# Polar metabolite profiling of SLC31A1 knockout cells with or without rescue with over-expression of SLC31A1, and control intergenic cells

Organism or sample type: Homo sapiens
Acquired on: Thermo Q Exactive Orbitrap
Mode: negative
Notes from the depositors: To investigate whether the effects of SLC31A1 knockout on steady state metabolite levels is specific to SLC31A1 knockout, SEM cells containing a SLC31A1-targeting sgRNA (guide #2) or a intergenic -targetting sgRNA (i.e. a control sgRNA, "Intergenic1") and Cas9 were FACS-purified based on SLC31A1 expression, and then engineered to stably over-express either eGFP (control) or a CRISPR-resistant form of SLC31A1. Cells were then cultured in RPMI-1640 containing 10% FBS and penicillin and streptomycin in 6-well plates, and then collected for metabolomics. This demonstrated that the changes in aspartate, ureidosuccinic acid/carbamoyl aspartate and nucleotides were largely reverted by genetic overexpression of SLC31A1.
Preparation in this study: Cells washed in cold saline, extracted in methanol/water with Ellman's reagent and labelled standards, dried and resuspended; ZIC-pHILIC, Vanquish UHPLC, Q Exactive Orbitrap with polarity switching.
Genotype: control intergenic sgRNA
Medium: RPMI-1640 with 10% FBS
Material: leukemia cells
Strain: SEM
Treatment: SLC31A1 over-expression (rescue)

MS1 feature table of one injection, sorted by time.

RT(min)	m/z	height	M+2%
12.72	153.991	8.0e5	-
12.72	100.986	6.0e5	-
12.75	197.979	1.3e6	-
12.75	286.919	1.1e6	45
12.75	154.003	7.2e5	-
12.75	117.929	5.4e5	-
12.75	183.005	5.2e5	-
12.75	295.917	3.8e5	-
12.75	351.860	3.8e5	-
12.75	183.013	2.6e5	-
12.77	197.996	1.0e6	-
12.77	192.911	6.8e5	-
12.77	196.903	5.9e5	-
12.77	229.959	5.5e5	-
12.77	388.945	4.2e5	-
12.77	139.015	4.0e5	-
12.80	154.965	1.6e6	-
12.80	136.994	1.0e6	-
12.80	125.007	9.6e5	-
12.80	154.996	7.4e5	-
12.80	289.020	6.3e5	8
12.80	135.986	5.9e5	-
12.80	307.031	3.0e5	-
12.83	458.903	3.2e6	51
12.83	108.004	2.5e6	-
12.83	198.986	9.2e5	-
12.83	96.977	8.2e5	-
12.83	122.991	7.0e5	-
12.83	156.996	4.4e5	-
12.83	154.994	3.8e5	-
12.85	151.994	1.3e6	-
12.85	219.014	9.3e5	-
12.85	154.004	6.9e5	-
12.85	219.969	5.6e5	-
12.85	656.889	2.9e5	-
12.88	197.997	9.9e5	-
12.88	213.981	9.6e5	-
12.88	110.991	6.2e5	-
12.88	197.974	5.2e5	-
12.88	201.004	2.9e5	-
